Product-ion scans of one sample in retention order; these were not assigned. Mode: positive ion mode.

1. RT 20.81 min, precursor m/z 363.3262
345.283 : 1000; 307.223 : 130; 123.123 : 106; 303.212 : 99; 151.171 : 90; 327.298 : 86; 235.088 : 78; 137.118 : 71; 277.299 : 68; 221.255 : 64; 193.181 : 60; 179.141 : 60; 305.218 : 59; 279.248 : 57; 205.257 : 56; 346.264 : 55; 149.180 : 49; 163.164 : 45; 319.359 : 45; 177.209 : 44; 219.233 : 42; 139.082 : 41

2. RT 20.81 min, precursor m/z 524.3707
469.119 : 1000; 239.048 : 276; 413.056 : 99; 337.024 : 89; 393.087 : 50; 227.048 : 46; 141.070 : 40; 283.110 : 39; 295.110 : 31; 184.074 : 25

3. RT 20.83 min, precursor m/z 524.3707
469.199 : 1000; 506.445 : 359; 184.097 : 152; 507.434 : 39; 239.065 : 25; 413.151 : 25

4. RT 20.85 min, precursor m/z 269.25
251.202 : 1000; 233.207 : 548; 237.178 : 125; 123.079 : 101; 163.177 : 78; 211.132 : 76; 181.036 : 69; 199.245 : 67; 185.065 : 66; 127.122 : 65; 149.158 : 64; 177.211 : 59; 213.239 : 48; 223.181 : 47; 195.177 : 46; 143.075 : 45; 134.969 : 45; 139.099 : 44; 205.243 : 42; 97.077 : 36; 209.159 : 36; 157.203 : 34

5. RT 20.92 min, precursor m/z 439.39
421.343 : 1000; 422.324 : 165; 393.372 : 130; 376.339 : 107; 383.214 : 96; 403.425 : 88; 351.416 : 60; 379.337 : 56; 251.224 : 47; 151.190 : 47; 375.434 : 43; 247.250 : 42; 193.167 : 42; 317.278 : 41; 191.117 : 39; 250.149 : 38; 352.371 : 36; 221.159 : 29; 267.199 : 28; 365.332 : 28; 381.212 : 25; 253.208 : 24

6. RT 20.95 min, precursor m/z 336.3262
319.314 : 1000; 301.278 : 369; 224.200 : 113; 240.235 : 42; 226.225 : 39; 198.142 : 34; 266.247 : 33; 252.244 : 28; 235.235 : 28; 280.343 : 26; 254.281 : 21; 319.978 : 21; 210.187 : 20; 238.260 : 20

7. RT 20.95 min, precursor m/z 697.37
639.322 : 1000; 611.327 : 639; 369.183 : 486; 697.374 : 261; 583.259 : 218; 433.153 : 143; 355.223 : 131; 235.125 : 71; 377.088 : 54; 621.314 : 54; 599.510 : 45; 527.201 : 40; 387.192 : 39; 197.074 : 32; 257.323 : 27; 427.984 : 25; 310.281 : 24; 609.555 : 24

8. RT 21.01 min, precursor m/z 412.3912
395.437 : 1000; 394.446 : 805; 352.365 : 333; 370.200 : 181; 239.154 : 162; 377.427 : 136; 367.416 : 130; 356.385 : 123; 141.142 : 95; 227.209 : 81; 255.227 : 77; 403.912 : 75; 159.196 : 74; 328.334 : 57; 269.259 : 57; 348.383 : 53; 221.134 : 50; 393.249 : 49; 296.266 : 47; 366.443 : 46; 267.310 : 43; 311.318 : 43

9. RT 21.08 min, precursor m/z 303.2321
201.112 : 1000; 285.259 : 340; 219.197 : 157; 233.182 : 105; 191.129 : 97; 177.229 : 80; 149.028 : 66; 247.159 : 51; 257.313 : 49; 205.203 : 47; 286.156 : 47; 135.096 : 44; 173.152 : 41; 215.224 : 37; 217.225 : 26; 243.286 : 24; 229.190 : 23; 275.323 : 23; 267.313 : 22; 245.252 : 22; 187.206 : 21; 181.183 : 21

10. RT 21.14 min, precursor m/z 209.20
191.082 : 1000; 149.050 : 768; 167.004 : 512; 182.229 : 124; 139.169 : 92; 151.155 : 49; 163.195 : 40; 173.213 : 37; 135.098 : 28

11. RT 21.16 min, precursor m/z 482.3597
465.388 : 1000; 464.305 : 601; 104.092 : 256; 341.326 : 141; 447.381 : 68; 421.261 : 54; 283.202 : 52; 422.453 : 35; 473.993 : 32

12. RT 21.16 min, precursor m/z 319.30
319.300 : 1000; 301.289 : 109; 109.101 : 89; 123.117 : 81; 95.085 : 75; 137.133 : 53; 135.117 : 29; 151.149 : 28; 149.133 : 26; 121.102 : 26; 149.060 : 26; 175.149 : 17; 163.149 : 16; 189.164 : 16; 165.164 : 16; 97.101 : 16; 161.133 : 15; 263.237 : 15; 301.215 : 14; 249.222 : 13; 165.091 : 13; 235.205 : 13

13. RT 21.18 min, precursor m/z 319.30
301.326 : 1000; 151.109 : 164; 263.196 : 149; 235.167 : 128; 109.113 : 124; 135.108 : 97; 179.206 : 75; 177.162 : 73; 249.215 : 72; 137.133 : 71; 221.209 : 71; 193.206 : 69; 302.291 : 69; 205.165 : 64; 175.182 : 51; 273.187 : 51; 149.090 : 48; 81.087 : 48; 189.111 : 45; 207.225 : 43; 261.308 : 42; 121.066 : 39

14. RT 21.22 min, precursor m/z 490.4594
351.351 : 1000; 378.353 : 593; 473.333 : 159; 472.385 : 116; 434.270 : 95; 377.333 : 94; 239.189 : 46; 140.121 : 42; 347.105 : 21

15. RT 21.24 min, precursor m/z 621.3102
565.312 : 1000; 508.433 : 275; 566.272 : 151; 509.384 : 92; 396.290 : 71; 507.448 : 56; 353.290 : 53; 612.277 : 44; 309.318 : 40; 603.575 : 39; 395.336 : 32; 613.081 : 26

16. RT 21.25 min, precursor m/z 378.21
360.295 : 1000; 99.044 : 804; 265.176 : 738; 123.117 : 717; 251.917 : 707; 109.101 : 706; 266.176 : 704; 222.773 : 654; 354.844 : 639; 238.843 : 631; 318.282 : 614; 90.892 : 601; 95.954 : 561; 246.047 : 553; 165.876 : 534; 126.909 : 490

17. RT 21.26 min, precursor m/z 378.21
361.346 : 1000; 360.327 : 950; 99.133 : 184; 266.199 : 155; 97.131 : 142; 115.102 : 136; 123.158 : 119; 111.153 : 118; 294.267 : 113; 137.154 : 104; 272.292 : 101; 305.276 : 95; 109.128 : 93; 276.312 : 91; 350.348 : 90; 195.205 : 90; 139.152 : 78; 165.207 : 77; 318.341 : 76; 95.133 : 75; 342.375 : 72; 346.361 : 71

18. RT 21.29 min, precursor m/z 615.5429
615.542 : 1000; 140.144 : 281; 503.418 : 108; 502.415 : 97; 476.407 : 93; 460.414 : 92; 475.401 : 52; 461.416 : 43; 501.416 : 35; 141.147 : 25; 364.282 : 15; 348.288 : 14; 363.275 : 14; 390.297 : 9; 389.290 : 8; 486.432 : 7; 543.497 : 7

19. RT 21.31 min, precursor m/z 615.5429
502.484 : 1000; 503.447 : 953; 476.439 : 348; 475.456 : 250; 460.561 : 122; 501.539 : 102; 461.451 : 51; 363.373 : 40; 364.314 : 33; 598.470 : 30; 597.339 : 25; 599.595 : 22; 504.457 : 20

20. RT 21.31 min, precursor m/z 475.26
419.199 : 1000; 363.136 : 526; 401.188 : 440; 345.125 : 261; 307.074 : 95; 363.275 : 94; 289.063 : 46; 321.277 : 26

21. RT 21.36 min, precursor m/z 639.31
583.250 : 1000; 527.188 : 318; 582.248 : 218; 639.314 : 174; 526.185 : 143; 394.090 : 88; 395.093 : 75; 369.183 : 58; 611.328 : 52; 393.087 : 46; 338.028 : 33; 337.025 : 32; 471.124 : 29; 339.029 : 24; 470.122 : 21

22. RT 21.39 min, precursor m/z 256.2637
238.227 : 1000; 239.116 : 303; 214.216 : 246; 196.192 : 214; 158.156 : 85; 203.212 : 59; 172.191 : 53; 221.147 : 50; 150.179 : 49; 186.208 : 48; 197.064 : 48; 136.998 : 45; 71.027 : 43; 184.234 : 35; 99.105 : 34; 239.742 : 33; 175.046 : 32; 228.196 : 28; 138.160 : 28; 143.154 : 25; 199.236 : 25; 109.012 : 21

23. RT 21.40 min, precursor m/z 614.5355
502.436 : 1000; 475.400 : 323; 460.438 : 133; 140.108 : 42; 599.506 : 33; 363.258 : 30; 503.122 : 26; 542.509 : 22

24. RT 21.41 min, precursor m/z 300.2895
300.291 : 1000; 283.264 : 945; 282.280 : 359; 95.086 : 109; 239.238 : 95; 282.317 : 91; 109.101 : 77; 123.117 : 36; 140.143 : 32; 272.294 : 30; 97.101 : 28; 137.133 : 24; 263.734 : 21; 221.227 : 19

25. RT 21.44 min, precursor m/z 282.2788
265.240 : 1000; 266.247 : 484; 247.247 : 329; 248.228 : 310; 227.215 : 135; 213.246 : 91; 199.166 : 84; 185.207 : 84; 183.156 : 64; 171.184 : 61; 169.151 : 58; 123.115 : 57; 157.067 : 56; 135.082 : 55; 177.168 : 48; 109.084 : 47; 137.168 : 44; 151.182 : 44; 191.219 : 41; 165.216 : 40; 95.102 : 38; 237.270 : 38

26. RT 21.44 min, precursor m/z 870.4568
135.081 : 1000; 325.180 : 719; 285.149 : 539; 569.291 : 295; 609.322 : 241; 173.097 : 202; 133.065 : 144; 309.280 : 102; 310.283 : 98; 191.107 : 89; 107.049 : 72; 307.264 : 64; 457.238 : 60; 853.433 : 55; 419.223 : 46; 311.286 : 40; 741.379 : 27; 133.086 : 22; 283.264 : 21; 475.248 : 20

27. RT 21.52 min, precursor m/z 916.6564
899.673 : 1000; 309.264 : 766; 637.354 : 329; 856.724 : 104; 353.298 : 77; 441.275 : 52; 591.340 : 39; 855.665 : 38; 335.304 : 37; 397.237 : 27; 485.435 : 23; 581.333 : 21

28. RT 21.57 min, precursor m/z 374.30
374.304 : 1000; 284.267 : 237; 283.264 : 61; 285.270 : 52

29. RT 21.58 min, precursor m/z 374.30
284.270 : 1000; 285.266 : 573; 357.264 : 314; 283.277 : 281; 356.187 : 259; 244.085 : 63; 301.304 : 57; 358.189 : 52; 329.241 : 50; 339.397 : 49; 296.277 : 49; 220.187 : 42; 149.141 : 41; 111.128 : 34; 253.057 : 31; 183.120 : 30; 191.218 : 28; 264.266 : 27; 311.350 : 26; 177.201 : 25; 300.193 : 25; 297.222 : 24

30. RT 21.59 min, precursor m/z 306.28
306.280 : 1000; 127.112 : 240; 288.269 : 132; 180.175 : 118; 109.101 : 91; 152.144 : 88; 141.128 : 87; 155.143 : 84; 208.170 : 74; 166.160 : 65; 95.085 : 56; 138.128 : 56; 123.117 : 53; 278.285 : 48; 180.139 : 47; 226.181 : 37; 166.123 : 33; 190.159 : 30; 194.154 : 28; 218.191 : 25; 204.175 : 25; 97.101 : 23

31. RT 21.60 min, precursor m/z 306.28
288.324 : 1000; 127.098 : 358; 166.184 : 326; 180.186 : 312; 141.107 : 184; 194.230 : 119; 289.332 : 101; 232.292 : 68; 204.171 : 66; 206.264 : 65; 109.106 : 62; 218.271 : 59; 190.218 : 55; 220.279 : 50; 271.197 : 39; 192.179 : 38; 164.212 : 34; 178.195 : 28; 189.192 : 28; 137.153 : 28; 221.901 : 26; 234.182 : 23

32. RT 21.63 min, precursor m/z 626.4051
609.306 : 1000; 341.180 : 465; 553.289 : 224; 285.136 : 54; 614.539 : 51; 309.164 : 32; 581.370 : 29; 308.106 : 29; 339.344 : 26; 615.604 : 23

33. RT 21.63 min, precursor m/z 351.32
333.281 : 1000; 239.259 : 491; 335.337 : 313; 315.344 : 130; 127.156 : 95; 109.092 : 74; 251.142 : 74; 267.299 : 67; 123.102 : 66; 223.248 : 65; 305.284 : 59; 137.172 : 46; 334.153 : 45; 135.176 : 45; 336.805 : 44; 149.147 : 42; 229.192 : 42; 219.211 : 39; 241.191 : 37; 225.198 : 37; 323.275 : 36; 277.233 : 34

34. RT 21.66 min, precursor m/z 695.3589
678.637 : 1000; 686.995 : 806; 677.751 : 786; 639.440 : 191; 621.374 : 155; 184.134 : 148; 227.212 : 116; 597.376 : 99; 270.885 : 95; 648.507 : 93; 660.855 : 88; 269.179 : 87; 581.823 : 84; 329.269 : 77; 583.569 : 73; 685.265 : 71; 519.216 : 71; 483.383 : 69; 284.302 : 67; 523.549 : 67; 522.421 : 67; 463.490 : 66

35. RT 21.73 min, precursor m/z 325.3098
307.327 : 1000; 289.315 : 389; 165.177 : 183; 123.133 : 170; 151.157 : 149; 191.232 : 99; 193.246 : 97; 137.148 : 92; 95.100 : 86; 269.291 : 69; 179.172 : 64; 205.210 : 61; 251.137 : 50; 293.316 : 49; 177.164 : 48; 97.119 : 42; 265.203 : 41; 195.245 : 41; 183.217 : 41; 223.221 : 40; 308.344 : 39; 149.157 : 38

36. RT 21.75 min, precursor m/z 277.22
259.305 : 1000; 203.180 : 603; 175.124 : 484; 193.236 : 302; 165.117 : 257; 135.112 : 253; 149.182 : 245; 151.194 : 237; 111.150 : 197; 163.150 : 114; 221.181 : 113; 207.223 : 111; 179.161 : 100; 161.206 : 95; 177.219 : 74; 147.095 : 57; 205.222 : 57; 217.149 : 56; 191.193 : 56; 69.018 : 40; 241.249 : 39; 231.212 : 38

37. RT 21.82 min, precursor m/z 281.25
263.250 : 1000; 235.258 : 451; 207.181 : 245; 264.317 : 239; 151.156 : 159; 197.138 : 156; 245.252 : 152; 165.198 : 112; 137.131 : 111; 123.143 : 100; 183.161 : 97; 246.286 : 94; 169.167 : 91; 225.197 : 87; 211.237 : 77; 109.105 : 65; 155.134 : 64; 206.133 : 62; 205.168 : 53; 193.218 : 43; 141.181 : 41; 95.099 : 41

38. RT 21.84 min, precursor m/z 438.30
420.307 : 1000; 284.343 : 321; 421.341 : 189; 266.315 : 42; 395.191 : 31

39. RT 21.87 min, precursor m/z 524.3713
506.407 : 1000; 469.138 : 381; 184.080 : 292; 507.468 : 24

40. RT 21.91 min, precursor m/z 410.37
392.377 : 1000; 393.329 : 467; 369.089 : 344; 352.346 : 313; 350.395 : 235; 374.437 : 98; 395.346 : 83; 364.318 : 50; 366.407 : 48; 123.129 : 44; 367.182 : 42; 365.381 : 41; 378.395 : 41; 211.162 : 40; 294.311 : 37; 282.347 : 36; 355.289 : 33; 192.107 : 32; 309.280 : 32; 347.333 : 31; 336.181 : 29; 380.350 : 27

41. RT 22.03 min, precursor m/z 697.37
637.346 : 1000; 679.598 : 796; 639.362 : 581; 680.573 : 451; 638.400 : 443; 599.609 : 376; 610.548 : 343; 283.277 : 221; 645.063 : 162; 688.575 : 139; 661.031 : 123; 627.128 : 116; 621.447 : 111; 440.756 : 98; 323.307 : 89; 340.053 : 89; 587.026 : 89; 415.268 : 88; 595.151 : 84; 651.263 : 76; 249.220 : 74; 648.580 : 73

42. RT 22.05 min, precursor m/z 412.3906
394.370 : 1000; 395.392 : 778; 376.454 : 531; 352.389 : 372; 356.274 : 245; 354.313 : 176; 239.073 : 176; 377.438 : 168; 141.115 : 155; 227.104 : 141; 366.385 : 134; 367.325 : 122; 370.348 : 106; 159.116 : 101; 355.284 : 97; 283.287 : 89; 221.051 : 85; 364.364 : 85; 375.809 : 78; 371.333 : 64; 349.403 : 56; 382.415 : 55

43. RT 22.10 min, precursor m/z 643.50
531.386 : 1000; 557.407 : 240; 445.346 : 122; 378.242 : 80; 613.551 : 77; 490.404 : 57; 625.475 : 51; 475.302 : 50; 587.567 : 44; 501.405 : 41; 489.397 : 33; 377.245 : 23; 626.518 : 20

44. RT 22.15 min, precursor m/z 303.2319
303.232 : 1000; 201.128 : 609; 173.097 : 128; 177.091 : 48; 219.138 : 46; 149.060 : 44; 191.107 : 23; 135.081 : 16; 175.112 : 13; 187.112 : 13

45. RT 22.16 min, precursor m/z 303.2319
201.187 : 1000; 285.285 : 429; 219.197 : 211; 191.143 : 191; 149.106 : 126; 233.263 : 84; 247.219 : 75; 217.218 : 62; 135.080 : 57; 205.240 : 53; 284.317 : 52; 173.219 : 48; 203.247 : 35; 229.190 : 32; 261.282 : 32; 257.233 : 27; 245.284 : 25; 286.015 : 24; 109.112 : 22; 83.027 : 22

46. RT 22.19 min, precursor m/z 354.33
337.353 : 1000; 336.418 : 460; 319.329 : 387; 318.368 : 92; 301.325 : 69; 111.123 : 60; 109.101 : 59; 151.151 : 59; 152.131 : 52; 193.193 : 52; 194.203 : 52; 295.307 : 40; 239.286 : 38; 267.234 : 38; 95.096 : 35; 253.129 : 35; 192.245 : 35; 139.119 : 35; 207.194 : 32; 110.092 : 31; 179.160 : 31; 138.162 : 31

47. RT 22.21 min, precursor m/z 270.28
228.202 : 1000; 234.295 : 580; 200.255 : 144; 212.178 : 99; 127.122 : 77; 235.217 : 75; 214.241 : 64; 226.245 : 55; 242.083 : 53; 84.887 : 46; 181.199 : 43; 153.175 : 41; 210.198 : 41; 194.166 : 41; 123.151 : 37; 195.174 : 36; 149.144 : 36; 229.817 : 36; 100.101 : 31; 224.142 : 31; 214.936 : 30; 199.178 : 24

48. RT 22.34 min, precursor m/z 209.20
191.097 : 1000; 149.057 : 981; 167.015 : 448; 163.157 : 44; 135.096 : 32; 151.128 : 32; 125.101 : 21

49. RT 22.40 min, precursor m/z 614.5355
502.415 : 1000; 475.402 : 303; 460.395 : 120; 501.520 : 103; 140.089 : 43; 599.586 : 30; 363.349 : 26; 503.423 : 26; 596.535 : 23

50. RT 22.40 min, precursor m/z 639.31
583.250 : 1000; 527.188 : 287; 582.247 : 194; 639.315 : 189; 526.185 : 139; 611.328 : 82; 369.183 : 77; 394.090 : 77; 395.092 : 69; 393.086 : 43; 471.124 : 31; 337.023 : 30; 338.028 : 27; 339.029 : 23; 470.120 : 21; 433.156 : 20

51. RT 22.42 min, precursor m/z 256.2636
238.229 : 1000; 239.248 : 886; 196.052 : 737; 137.123 : 311; 200.229 : 240; 214.262 : 237; 144.147 : 146; 186.195 : 117; 97.116 : 97; 111.141 : 88; 210.089 : 78; 149.170 : 74; 156.033 : 70; 173.207 : 58; 143.148 : 58; 154.093 : 58; 133.169 : 51; 175.087 : 42; 171.153 : 41; 119.080 : 37; 100.994 : 37; 215.248 : 37

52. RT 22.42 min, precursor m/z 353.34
109.101 : 1000; 123.117 : 761; 151.148 : 708; 111.117 : 593; 137.133 : 500; 97.101 : 467; 353.340 : 440; 191.180 : 422; 95.085 : 401; 149.133 : 305; 165.164 : 241; 127.112 : 227; 125.133 : 209; 193.195 : 203; 335.296 : 199; 177.164 : 128; 233.227 : 115; 163.149 : 112; 317.321 : 112; 179.180 : 105; 336.300 : 92; 275.273 : 92

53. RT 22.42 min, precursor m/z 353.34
335.347 : 1000; 193.185 : 716; 151.152 : 714; 109.089 : 710; 123.122 : 697; 317.291 : 664; 137.114 : 408; 165.192 : 406; 336.295 : 362; 191.202 : 346; 95.119 : 324; 111.123 : 277; 179.165 : 247; 97.121 : 217; 125.108 : 204; 309.276 : 192; 275.277 : 184; 233.256 : 162; 207.203 : 142; 127.154 : 136; 149.129 : 117; 221.238 : 117

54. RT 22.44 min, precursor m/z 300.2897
300.290 : 1000; 283.264 : 850; 282.280 : 333; 95.085 : 112; 239.237 : 99; 109.101 : 73; 123.117 : 50; 97.101 : 38; 272.295 : 32; 137.133 : 29; 140.144 : 24; 270.277 : 17

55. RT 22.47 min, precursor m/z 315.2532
199.122 : 1000; 101.049 : 756; 217.151 : 186; 297.329 : 131; 57.033 : 131; 231.219 : 79; 241.189 : 39; 259.185 : 36

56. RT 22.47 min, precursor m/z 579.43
133.086 : 1000; 177.112 : 441; 102.067 : 135; 124.081 : 108; 221.139 : 105; 117.091 : 98; 155.099 : 75; 131.070 : 66; 199.125 : 56; 175.097 : 55; 323.227 : 55; 146.094 : 42; 134.089 : 41; 97.101 : 40; 111.117 : 32; 295.195 : 30; 265.165 : 28; 301.213 : 26; 341.237 : 25; 309.191 : 22; 168.107 : 21

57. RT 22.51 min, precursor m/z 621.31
565.259 : 1000; 566.263 : 190; 353.173 : 91; 603.544 : 81; 604.405 : 28; 563.415 : 26; 509.243 : 24; 602.504 : 24; 508.394 : 21; 561.547 : 20

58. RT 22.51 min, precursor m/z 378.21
123.117 : 1000; 303.189 : 959; 109.101 : 923; 293.185 : 740; 359.255 : 667; 360.271 : 665; 137.133 : 633; 136.075 : 632; 360.325 : 613; 139.112 : 541; 92.056 : 510; 149.095 : 482; 304.194 : 472; 293.206 : 444; 171.048 : 427; 250.847 : 421; 154.892 : 392; 313.355 : 378

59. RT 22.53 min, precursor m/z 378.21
360.336 : 1000; 361.343 : 506; 322.230 : 275; 305.185 : 184; 115.140 : 149; 195.199 : 132; 294.344 : 117; 99.125 : 114; 157.158 : 112; 332.327 : 90; 109.111 : 89; 97.119 : 80; 111.104 : 79; 318.233 : 74; 343.288 : 72; 248.184 : 69; 101.111 : 61; 333.219 : 61; 249.225 : 60; 142.129 : 59; 125.087 : 58; 346.306 : 55

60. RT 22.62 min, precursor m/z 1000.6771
983.670 : 1000; 309.264 : 659; 940.680 : 107; 227.129 : 64; 939.644 : 39; 353.331 : 37; 675.548 : 35; 569.324 : 30; 441.438 : 25; 335.259 : 24; 613.457 : 21

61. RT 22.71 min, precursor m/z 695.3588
678.504 : 1000; 635.534 : 557; 687.001 : 380; 677.892 : 213; 660.633 : 151; 665.390 : 114; 639.314 : 104; 284.285 : 99; 311.319 : 98; 505.510 : 96; 475.352 : 86; 308.312 : 80; 637.681 : 64; 595.354 : 60; 669.091 : 60; 677.039 : 51; 271.333 : 46; 561.586 : 46; 634.278 : 44; 667.429 : 44; 349.093 : 44; 286.141 : 42

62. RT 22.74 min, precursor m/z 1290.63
972.611 : 1000; 960.737 : 943; 1273.874 : 646; 1203.797 : 558; 937.941 : 528; 1183.334 : 510; 675.446 : 472; 1272.118 : 451; 1264.663 : 428; 1245.227 : 419; 1008.205 : 404; 1230.050 : 394; 1221.063 : 345; 985.683 : 339; 934.507 : 338; 659.878 : 314; 966.479 : 310; 357.119 : 309; 1157.751 : 306; 1238.500 : 303; 1192.013 : 301; 625.496 : 294

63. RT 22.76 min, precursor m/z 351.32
239.200 : 1000; 333.303 : 507; 127.059 : 153; 293.258 : 130; 109.126 : 75; 191.137 : 58; 123.134 : 58; 137.107 : 33; 334.320 : 30; 295.199 : 29; 165.194 : 29; 309.285 : 24; 209.186 : 22

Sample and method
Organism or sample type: Homo sapiens
MS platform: LTQ Orbitrap Velos
This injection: extract: MPLEx chloroform phase (lipids); time: 36 h; treatment: mock infection; material: primary human microvascular endothelial cells; method: lipidomics, positive mode, HSS T3 column, LTQ Orbitrap Velos
Title: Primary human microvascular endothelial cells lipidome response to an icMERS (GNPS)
